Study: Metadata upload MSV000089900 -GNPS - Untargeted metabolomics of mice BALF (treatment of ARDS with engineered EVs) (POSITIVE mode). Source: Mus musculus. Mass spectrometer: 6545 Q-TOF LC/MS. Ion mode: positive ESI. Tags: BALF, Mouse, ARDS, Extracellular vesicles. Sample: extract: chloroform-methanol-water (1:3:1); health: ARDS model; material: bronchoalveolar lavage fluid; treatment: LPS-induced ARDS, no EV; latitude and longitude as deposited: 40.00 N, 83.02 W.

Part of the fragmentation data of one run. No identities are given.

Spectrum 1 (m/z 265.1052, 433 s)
74.9295;0.08
111.0035;0.16
122.0887;0.10
125.0108;0.09
177.0856;0.14
180.9793;0.09
200.7969;0.06
202.9043;0.11
230.9182;0.11
265.1026;1.00

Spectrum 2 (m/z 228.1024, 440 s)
81.0702;0.49
84.9594;1.00
153.8861;0.39
163.9609;0.45
164.1032;0.49
165.1108;0.41
182.8855;0.39
196.0629;0.55
210.1792;0.48
213.0781;0.48

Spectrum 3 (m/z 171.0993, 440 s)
70.9800;0.58
74.9294;0.83
84.9607;0.68
88.9516;0.33
106.9561;0.49
120.9632;0.61
121.0047;1.00
122.9698;0.50
152.9789;0.48
171.1000;0.86

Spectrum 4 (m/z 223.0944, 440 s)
158.9650;0.09
169.9231;0.05
172.9367;0.09
177.9837;0.03
187.0798;0.09
190.8957;0.12
197.9038;0.09
205.0610;0.04
205.0833;0.10
223.0932;1.00

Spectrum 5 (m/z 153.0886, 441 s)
75.0020;0.17
88.9069;0.25
88.9526;1.00
90.9928;0.24
102.9442;0.53
104.9571;0.56
107.0235;0.20
120.9538;0.50
122.9671;0.16
136.9308;0.17

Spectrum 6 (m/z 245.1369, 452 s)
80.9466;0.12
84.9598;0.18
121.0604;0.09
160.8733;0.12
165.9247;0.12
180.8806;0.09
195.0035;0.11
195.9863;0.16
226.9062;0.12
245.1362;1.00

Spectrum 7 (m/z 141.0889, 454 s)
76.9267;0.03
84.9597;0.06
96.9982;0.05
108.9525;0.13
108.9746;0.03
123.0559;0.03
124.9496;0.08
125.0471;0.03
131.9494;0.05
141.0894;1.00

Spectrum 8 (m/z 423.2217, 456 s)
231.0700;0.06
277.0956;0.09
281.8585;0.08
305.8164;0.06
321.1241;0.12
348.8636;0.07
386.8692;0.06
391.1384;0.06
391.1926;0.56
423.2191;1.00

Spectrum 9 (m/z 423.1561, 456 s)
145.0205;0.04
167.1186;0.04
189.0421;0.09
303.8643;0.06
321.1209;0.06
347.1461;0.06
361.8557;0.10
365.1476;0.08
391.1952;0.64
423.1565;1.00

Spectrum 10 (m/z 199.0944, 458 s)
95.0851;0.30
120.9529;1.00
138.9721;0.26
140.9581;0.25
150.9630;0.68
151.9184;0.28
152.9029;0.36
166.9607;0.65
176.8939;0.34
199.0918;0.38

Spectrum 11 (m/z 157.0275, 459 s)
56.9658;0.72
76.9626;0.33
77.9405;0.36
81.0683;0.39
84.9607;0.65
91.0519;0.69
92.9010;1.00
120.9509;0.53
123.9350;0.30
139.1124;0.41

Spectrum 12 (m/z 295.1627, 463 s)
124.9917;0.10
182.9865;0.12
207.0980;0.13
220.8623;0.10
230.9515;0.23
237.1086;0.17
239.8795;0.10
241.8918;0.12
245.7999;0.11
295.1621;1.00

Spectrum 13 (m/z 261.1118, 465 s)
84.9578;1.00
148.0374;0.44
155.0209;0.51
173.0453;0.41
178.9296;0.50
178.9976;0.44
210.9281;0.54
224.9110;0.42
229.0301;0.41
242.9227;0.47

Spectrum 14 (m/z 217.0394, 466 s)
56.9647;0.25
84.9601;1.00
138.9902;0.06
153.0213;0.10
154.8951;0.06
156.1406;0.06
157.1028;0.06
166.9922;0.08
168.9276;0.07
171.0319;0.08

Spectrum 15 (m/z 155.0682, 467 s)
64.9967;0.12
79.0139;0.11
84.9575;0.12
90.9025;0.21
90.9797;0.37
92.9906;0.33
95.0091;1.00
104.9385;0.14
122.9294;0.13
127.0541;0.12

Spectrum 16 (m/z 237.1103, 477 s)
84.9592;0.31
146.9313;0.15
160.9912;0.17
170.9121;0.16
173.9614;0.21
186.9714;0.21
190.9420;0.23
193.0048;0.21
204.9812;1.00
218.9391;0.35

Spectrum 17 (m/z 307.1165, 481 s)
84.9571;0.06
162.9540;0.10
170.9420;0.05
208.8690;0.06
229.1256;0.09
229.8893;0.05
230.9190;0.07
238.8846;0.07
240.9160;0.06
307.1151;1.00

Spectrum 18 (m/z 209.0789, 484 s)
84.9596;1.00
100.9693;0.50
161.0334;0.25
164.8835;0.23
170.9327;0.26
172.9311;0.17
188.9083;0.18
191.0129;0.35
191.0680;0.61
204.0513;0.21

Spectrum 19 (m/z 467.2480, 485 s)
86.0945;0.03
145.0178;0.04
295.8398;0.04
334.7903;0.02
378.8383;0.02
384.7899;0.02
388.7951;0.03
398.9779;0.02
435.2222;0.25
467.2462;1.00

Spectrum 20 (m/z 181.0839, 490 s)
84.9594;1.00
93.0128;0.08
103.0024;0.12
116.9310;0.18
117.0701;0.09
118.9193;0.09
130.9455;0.12
134.9413;0.19
148.9519;0.09
150.0937;0.17

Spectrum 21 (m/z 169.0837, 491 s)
109.1017;0.05
118.9158;0.03
119.0092;0.04
119.0495;0.04
136.9310;0.66
136.9522;0.13
137.0205;0.10
143.9647;0.03
151.0348;0.47
169.0837;1.00

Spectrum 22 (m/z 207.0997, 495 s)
84.9578;0.96
106.9541;0.49
120.0616;0.50
156.9546;0.42
170.9391;0.65
174.9708;0.46
175.0256;0.54
179.9286;1.00
189.1338;0.39
207.1000;0.79

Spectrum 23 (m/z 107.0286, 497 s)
74.9299;0.14
75.0005;0.02
77.0168;0.14
81.9539;0.02
84.9620;0.02
88.9529;0.08
97.9595;0.01
105.0090;0.04
107.0283;1.00

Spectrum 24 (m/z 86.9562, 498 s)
56.9645;0.05
58.9537;0.24
58.9924;0.08
59.0043;0.08
59.0185;0.03
71.9629;0.06
73.0107;0.06
85.0057;0.01
86.9556;1.00

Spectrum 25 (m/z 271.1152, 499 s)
58.9585;0.33
84.9576;0.70
140.9602;0.32
147.0450;0.41
206.8897;1.00
208.8331;0.25
220.9243;0.60
221.0292;0.37
224.9151;0.64
252.9072;0.99

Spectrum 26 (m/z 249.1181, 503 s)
145.0180;0.11
161.0654;0.10
171.0313;0.07
174.0686;0.06
183.0778;0.20
189.0436;0.13
205.0902;0.14
227.1042;0.50
233.0682;0.21
249.1178;1.00

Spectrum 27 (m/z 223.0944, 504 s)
84.9598;1.00
158.8965;0.29
158.9271;0.37
162.9476;0.26
163.0640;0.28
166.0166;0.22
172.9338;0.78
172.9528;0.62
186.9548;0.29
188.9212;0.75

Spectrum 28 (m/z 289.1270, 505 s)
84.9593;0.05
90.9736;0.02
162.9436;0.02
188.9143;0.03
197.0450;0.02
217.1060;0.20
224.9076;0.03
261.0906;0.06
261.1157;0.02
289.1273;1.00

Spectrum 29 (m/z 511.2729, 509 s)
179.0476;0.02
207.0894;0.05
293.0986;0.02
307.1150;0.02
338.7838;0.03
369.1085;0.03
404.0076;0.02
452.8296;0.03
479.2449;0.23
511.2734;1.00

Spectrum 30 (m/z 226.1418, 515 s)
84.9602;1.00
109.0608;0.40
152.1151;0.36
161.9399;0.33
176.9571;0.31
187.9738;0.36
194.1149;0.77
194.9354;0.47
196.9093;0.39
208.0625;0.22

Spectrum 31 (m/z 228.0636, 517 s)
84.9598;0.70
88.9549;0.29
134.9434;0.19
139.9702;0.41
140.9935;0.36
170.9189;0.61
177.9734;0.33
178.9186;0.17
189.8648;0.25
195.9234;1.00

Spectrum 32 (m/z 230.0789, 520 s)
70.9101;0.26
74.9251;0.19
84.9593;1.00
98.0771;0.08
156.8911;0.57
156.9619;0.06
165.9582;0.55
184.0529;0.65
188.8562;0.83
212.0234;0.57

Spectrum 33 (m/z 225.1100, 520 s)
88.9521;0.64
114.9681;1.00
157.0973;0.20
161.0190;0.73
178.8991;0.55
189.0127;0.69
192.9334;0.58
194.8528;0.21
206.9408;0.66
207.0994;0.61

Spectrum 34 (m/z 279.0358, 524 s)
59.0487;0.43
65.0370;0.29
80.9480;0.37
84.9630;0.42
116.0173;0.38
149.0241;1.00
214.9196;0.37
216.9984;0.56
228.9456;0.44
279.0319;0.34

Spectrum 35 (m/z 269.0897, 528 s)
123.0405;0.63
139.0570;0.32
160.9669;0.30
218.9366;0.58
219.8501;0.38
223.0899;0.25
232.8961;0.38
236.9494;0.24
251.1219;0.25
269.0890;1.00

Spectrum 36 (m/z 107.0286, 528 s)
59.0073;0.84
60.9840;0.09
68.9813;0.05
74.9311;0.47
75.0020;1.00
77.0178;0.06
89.0157;0.10
89.0530;0.05

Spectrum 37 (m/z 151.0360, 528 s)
59.0058;0.06
73.0024;0.26
84.9586;0.11
86.9556;0.08
88.9994;0.22
95.8974;0.07
100.9309;0.06
103.0138;1.00
119.0086;0.07
133.0266;0.33

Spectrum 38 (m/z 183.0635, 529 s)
56.9656;0.34
88.9978;1.00
95.0849;0.29
103.0136;0.77
132.9831;0.75
133.0241;0.86
136.9336;0.62
149.1056;0.36
151.0185;0.31
183.0631;0.29

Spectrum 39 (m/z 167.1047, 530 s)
76.9493;0.25
84.9595;0.26
88.9518;1.00
88.9638;0.43
104.9509;0.48
105.0052;0.27
106.9738;0.30
120.9547;0.39
135.0085;0.27
148.9585;0.39

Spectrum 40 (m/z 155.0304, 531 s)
75.0025;0.11
76.9976;0.09
84.9603;0.15
90.9028;0.17
90.9788;0.09
92.9931;0.09
95.0083;1.00
106.9542;0.10
123.0053;0.08
124.9653;0.07

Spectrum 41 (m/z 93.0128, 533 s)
60.9502;0.02
60.9847;0.06
62.9820;0.03
64.9543;0.03
64.9998;0.01
68.9836;0.02
75.0017;0.18
84.9600;0.12
90.9952;0.08
93.0129;1.00

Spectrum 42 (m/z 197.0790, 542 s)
75.0024;0.85
101.9468;0.54
106.0673;0.60
132.9162;0.94
146.9597;1.00
150.9537;0.81
164.9740;0.49
165.0104;0.67
166.9278;0.70
179.0285;0.87

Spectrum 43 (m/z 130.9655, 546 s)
84.9593;1.00
86.9726;0.05
111.9467;0.05
130.9648;0.44

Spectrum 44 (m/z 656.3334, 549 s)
570.8337;0.07
611.2823;0.04
617.8690;0.06
621.0305;0.04
625.5772;0.11
636.9318;0.05
638.7213;0.04
646.9028;0.19
653.5347;0.03
656.3301;1.00

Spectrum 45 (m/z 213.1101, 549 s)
82.9445;0.43
84.9615;0.64
148.9565;1.00
150.9655;0.58
162.9378;0.37
163.0168;0.49
180.9975;0.37
181.0760;0.48
195.0282;0.82
195.1391;0.47

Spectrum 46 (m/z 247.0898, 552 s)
84.9599;1.00
129.0213;0.45
140.9187;0.21
164.9592;0.29
170.9263;0.44
173.0201;0.14
173.0492;0.73
182.9660;0.17
214.9150;0.37
247.0886;0.74

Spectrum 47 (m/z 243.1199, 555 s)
56.9646;0.95
84.9608;0.28
133.9434;0.37
137.0931;0.29
167.0366;0.26
178.9516;0.31
178.9761;0.40
192.9368;0.36
211.0255;0.73
243.1215;1.00

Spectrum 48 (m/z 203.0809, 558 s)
57.0344;0.11
88.9518;0.08
96.9345;0.08
100.9920;0.08
122.9681;0.13
127.0030;0.07
152.9786;1.00
166.9931;0.19
170.9905;0.11
190.8510;0.09

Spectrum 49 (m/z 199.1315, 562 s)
84.9582;0.86
84.9690;0.49
113.0958;0.21
120.9522;0.43
134.9406;0.21
150.9409;0.16
150.9616;0.22
166.9571;0.24
180.9237;0.25
199.1321;1.00

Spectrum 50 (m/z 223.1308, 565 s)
84.9597;0.72
128.9424;0.55
172.9462;0.47
178.9303;0.39
181.0625;0.38
189.0136;0.33
189.0399;0.62
190.9682;0.32
191.1024;0.31
223.1315;1.00

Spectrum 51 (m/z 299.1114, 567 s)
84.9601;0.21
88.9817;0.16
109.0993;0.21
195.0656;0.33
213.0683;0.21
234.9076;0.20
239.8243;0.29
252.9350;0.18
281.0470;0.31
299.1122;1.00

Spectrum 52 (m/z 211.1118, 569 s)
56.9632;0.38
74.9284;0.46
84.9606;1.00
117.0314;0.30
161.0288;0.87
165.0891;0.89
178.9736;0.27
192.9393;0.45
193.0680;0.32
211.1098;0.87

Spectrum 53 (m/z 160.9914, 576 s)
56.9430;0.19
56.9635;0.19
68.9813;0.31
78.9237;0.14
85.0127;0.12
100.9644;0.22
104.9917;0.09
105.0694;0.08
117.0008;1.00
160.9901;0.88

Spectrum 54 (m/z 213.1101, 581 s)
55.0158;0.49
84.9596;0.52
134.9445;0.26
143.0865;0.54
157.0488;0.17
180.8799;0.29
180.9456;0.17
194.8771;0.21
194.9059;0.53
213.1092;1.00

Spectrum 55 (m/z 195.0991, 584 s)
68.9810;0.13
84.9600;1.00
102.9727;0.17
130.9059;0.09
134.9441;0.09
142.9494;0.15
147.0176;0.10
148.9555;0.11
177.1480;0.21
195.0952;0.11

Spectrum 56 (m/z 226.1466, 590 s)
84.9583;0.15
134.0627;0.10
161.9925;0.11
168.0264;0.09
176.9130;0.09
184.1016;0.11
194.9382;0.18
194.9675;0.14
207.9238;0.14
226.1476;1.00

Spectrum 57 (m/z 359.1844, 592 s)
171.0315;0.01
177.1164;0.01
210.1068;0.02
295.1017;0.01
297.8808;0.01
334.9039;0.01
340.9136;0.01
342.0590;0.01
351.2006;0.06
359.1836;1.00

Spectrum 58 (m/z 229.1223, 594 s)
70.9823;0.24
81.0691;0.40
137.0944;0.33
137.1330;0.29
166.9742;0.17
178.8819;0.52
190.9340;0.24
196.9241;0.60
211.0059;0.26
229.1235;1.00

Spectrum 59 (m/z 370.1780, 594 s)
147.0266;0.67
152.0390;0.59
161.1353;1.00
185.1087;0.58
286.8790;0.53
298.8815;0.43
316.1260;0.45
320.8887;0.52
326.1441;0.54
370.1756;0.49

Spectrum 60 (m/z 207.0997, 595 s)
68.9825;0.30
84.9609;1.00
96.9916;0.26
100.9891;0.18
112.9894;0.29
126.9651;0.47
129.0211;0.27
134.9296;0.17
171.9554;0.26
188.9458;0.20

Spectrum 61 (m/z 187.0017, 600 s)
106.9534;0.09
125.0580;0.25
136.9311;0.04
153.9747;0.09
154.9567;0.09
163.9328;0.05
168.9377;0.09
168.9939;0.03
170.1330;0.03
187.0001;1.00

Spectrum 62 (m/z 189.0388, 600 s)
74.9341;0.22
84.9594;0.64
86.9737;0.74
100.9813;0.85
120.9519;0.38
129.0123;0.39
130.9555;0.86
131.0100;0.90
144.9247;1.00
160.9149;0.40

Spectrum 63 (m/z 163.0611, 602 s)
57.0677;0.06
84.9598;1.00
133.0497;0.48
163.0607;0.13

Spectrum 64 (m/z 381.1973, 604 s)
348.9032;0.01
348.9287;0.01
373.2138;0.10
373.7143;0.02
381.1964;1.00

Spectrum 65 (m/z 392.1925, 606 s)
189.0411;0.81
233.0696;0.74
304.1321;0.37
309.7907;0.35
347.1387;0.32
348.1566;0.32
364.1497;0.34
365.1514;0.30
370.1710;0.41
392.1906;1.00

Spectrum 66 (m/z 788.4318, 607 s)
305.2057;0.04
680.6496;0.06
689.0000;0.06
738.9299;0.06
780.7621;0.06
782.1266;0.06
782.6893;0.06
783.0052;0.06
786.5720;0.08
788.4329;1.00

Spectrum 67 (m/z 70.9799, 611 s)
68.9625;0.21
70.9789;1.00

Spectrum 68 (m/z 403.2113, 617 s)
233.0659;0.01
353.9706;0.01
370.8714;0.01
380.8735;0.01
381.1992;0.01
384.8484;0.01
395.2286;0.03
403.2113;1.00

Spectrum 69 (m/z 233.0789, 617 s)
84.9595;0.37
88.9539;0.22
117.0752;0.14
119.0470;0.09
136.9267;0.23
168.9866;0.09
184.9314;0.13
196.9003;0.14
200.9620;0.07
233.0786;1.00

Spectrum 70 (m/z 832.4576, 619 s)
674.9635;0.06
714.9901;0.06
718.5800;0.06
801.7565;0.04
813.3193;0.06
827.4305;0.06
830.1323;0.07
830.3026;0.05
830.6908;0.06
832.4567;1.00

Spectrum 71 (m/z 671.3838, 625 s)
79.0536;0.12
81.0347;0.13
83.0484;0.19
97.0638;0.17
107.0499;0.10
107.0836;0.07
131.0855;0.07
143.0703;0.06
183.1170;0.08
671.3831;1.00

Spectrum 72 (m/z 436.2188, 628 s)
233.0685;0.23
259.0847;0.18
277.0965;0.38
293.1559;0.24
303.1111;0.25
348.1567;0.17
351.9137;0.28
365.1467;0.19
414.1981;0.45
436.2176;1.00

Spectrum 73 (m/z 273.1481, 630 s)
59.9301;0.08
84.9577;0.09
139.0168;0.13
180.9200;0.21
222.9162;0.11
223.0275;0.12
223.9070;0.12
237.0814;0.11
254.8988;0.08
273.1482;1.00

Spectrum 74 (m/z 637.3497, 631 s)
81.0321;0.09
83.0485;0.11
97.0634;0.10
105.0693;0.05
127.0738;0.06
131.0845;0.07
147.0844;0.05
289.1892;0.05
509.2998;0.05
637.3473;1.00

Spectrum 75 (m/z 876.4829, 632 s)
692.0757;0.03
779.7149;0.05
858.0871;0.03
859.5923;0.05
860.9641;0.05
873.3156;0.09
873.6817;0.09
873.7598;0.09
874.6843;0.06
876.4802;1.00

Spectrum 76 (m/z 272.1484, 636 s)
226.0172;0.07
227.0576;0.07
234.1022;0.14
236.8566;0.04
239.9733;0.07
240.8613;0.07
253.8967;0.07
254.9261;0.07
262.8768;0.06
272.1470;1.00

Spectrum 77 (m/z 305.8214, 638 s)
89.0564;0.15
196.0847;1.00
209.0496;0.21
217.0888;0.14
218.0984;0.18
233.0677;0.67
240.1122;0.18
255.9247;0.40
262.1251;0.35
277.0984;0.69

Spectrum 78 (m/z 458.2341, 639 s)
89.0614;0.16
133.0889;0.20
233.0684;0.60
324.1571;0.17
348.1607;0.16
370.1813;0.15
392.1945;0.17
414.7022;0.30
436.2105;0.44
458.2339;1.00

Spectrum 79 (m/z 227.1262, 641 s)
84.9605;1.00
97.1016;0.42
123.0786;0.21
163.0153;0.22
165.9390;0.20
183.9371;0.43
190.9366;0.34
195.0853;0.50
209.0464;0.37
219.1384;0.21

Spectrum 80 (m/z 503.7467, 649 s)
189.0434;0.10
233.0691;0.23
277.0954;0.10
321.1253;0.07
436.2134;0.10
458.2272;0.27
458.7327;0.12
480.2418;1.00
480.7447;0.60
481.2466;0.16

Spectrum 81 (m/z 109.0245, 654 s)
76.9289;0.13
79.0127;0.17
81.0696;0.11
99.9920;0.09
109.0248;1.00

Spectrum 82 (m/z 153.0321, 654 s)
59.0294;0.10
84.9581;0.05
88.9531;0.20
106.9606;0.05
120.9788;0.26
121.0028;0.04
125.0923;0.04
133.0257;0.05
135.0259;0.19
153.0291;1.00

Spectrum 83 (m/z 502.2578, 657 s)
67.0544;0.06
89.0602;0.18
134.0915;0.07
189.0418;0.07
233.0679;0.13
325.1794;0.06
392.1896;0.10
480.2391;0.05
480.7388;0.11
502.2595;1.00

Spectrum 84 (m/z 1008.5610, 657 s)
795.1527;0.04
863.4572;0.03
913.5681;0.05
991.7177;0.05
1002.5420;0.05
1005.6553;0.05
1006.0396;0.05
1006.5734;0.05
1006.9947;0.05
1008.5622;1.00

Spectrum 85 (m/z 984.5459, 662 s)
908.6771;0.90
972.8284;0.54
978.8184;1.00
979.2421;0.57
979.6216;0.62
979.6838;0.59
979.8177;0.58
981.4471;0.55
982.6415;0.59
983.0161;0.61

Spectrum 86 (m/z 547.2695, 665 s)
233.0705;0.10
277.0968;0.10
480.2394;0.07
502.2555;0.10
502.7553;0.09
524.2678;1.00
524.7690;0.59
525.2657;0.06

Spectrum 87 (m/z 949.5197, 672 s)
779.4915;0.05
849.6509;0.05
943.3069;0.05
945.8920;0.05
946.3400;0.05
946.7419;0.06
947.4402;0.05
947.7766;0.10
947.9203;0.10
949.5189;1.00

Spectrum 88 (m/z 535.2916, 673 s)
144.0765;0.02
175.0941;0.01
191.2414;0.02
210.1164;0.01
240.1178;0.01
397.2389;0.01
412.9243;0.01
525.2913;0.01
527.3044;0.02
535.2900;1.00

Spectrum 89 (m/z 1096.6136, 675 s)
874.9548;0.04
887.3389;0.04
895.6174;0.04
982.3005;0.04
1061.6667;0.04
1092.4524;0.04
1093.8273;0.04
1094.1844;0.07
1094.7069;0.06
1096.6161;1.00

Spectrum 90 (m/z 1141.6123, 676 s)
926.5349;0.06
1134.9449;0.06
1135.0690;0.07
1137.0994;0.06
1138.5269;0.07
1139.1721;0.07
1139.5365;0.07
1139.5879;0.08
1139.7003;0.07
1141.6205;1.00

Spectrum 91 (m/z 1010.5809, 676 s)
764.9918;0.08
772.0477;0.08
808.9781;0.08
912.4148;0.08
933.4529;0.08
984.8710;0.09
1008.5213;0.09
1008.8630;0.08
1008.9446;0.11
1010.5804;1.00

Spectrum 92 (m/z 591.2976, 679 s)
189.0434;0.04
233.0706;0.08
277.0930;0.08
458.2287;0.06
546.2819;0.18
546.7858;0.07
568.2951;1.00
568.7965;0.68
569.2935;0.06

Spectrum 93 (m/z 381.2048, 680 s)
67.0153;0.51
111.0415;1.00
155.0655;0.21
175.0569;0.52
176.0865;0.26
193.0618;0.20
201.0968;0.14
209.0749;0.23
309.1322;0.35
325.8578;0.34

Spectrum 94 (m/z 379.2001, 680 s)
89.0605;0.06
145.0196;0.03
177.1183;0.02
222.1414;0.04
234.0747;0.02
240.1119;0.10
306.1514;0.02
307.1576;0.03
321.1214;0.07
379.1992;1.00

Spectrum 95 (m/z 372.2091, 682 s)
64.0059;0.39
89.0592;1.00
108.0322;0.21
131.0607;0.76
133.0866;0.23
152.0612;0.86
174.0731;0.44
196.0839;0.31
240.1114;0.20
306.1516;0.18

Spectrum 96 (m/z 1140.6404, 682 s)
943.0855;0.06
975.6893;0.06
1005.2575;0.06
1007.8394;0.06
1058.0247;0.06
1093.4154;0.06
1120.8921;0.06
1137.9202;0.06
1138.2759;0.06
1140.6415;1.00

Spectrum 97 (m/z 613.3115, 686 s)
78.0405;0.01
590.3075;0.28
590.7664;0.02
590.8084;0.08
600.5491;0.03
607.2696;0.03
607.5823;0.03
608.0734;0.03
608.4003;0.03
613.3102;1.00

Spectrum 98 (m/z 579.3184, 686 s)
100.9880;0.01
265.1691;0.01
426.5100;0.02
507.1882;0.01
555.0486;0.02
571.3333;0.02
573.4280;0.02
576.7672;0.02
577.7224;0.02
579.3177;1.00

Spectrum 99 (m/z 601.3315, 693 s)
133.0860;0.01
177.1096;0.01
240.1159;0.01
444.3760;0.01
571.3285;0.02
593.3480;0.01
598.1076;0.01
598.4600;0.01
598.5843;0.02
601.3305;1.00

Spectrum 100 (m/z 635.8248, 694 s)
574.2230;0.03
610.2402;0.03
612.3201;0.36
612.8212;0.32
613.3246;0.04
621.2040;0.03
628.7148;0.03
629.9351;0.03
632.7228;0.03
635.8250;1.00
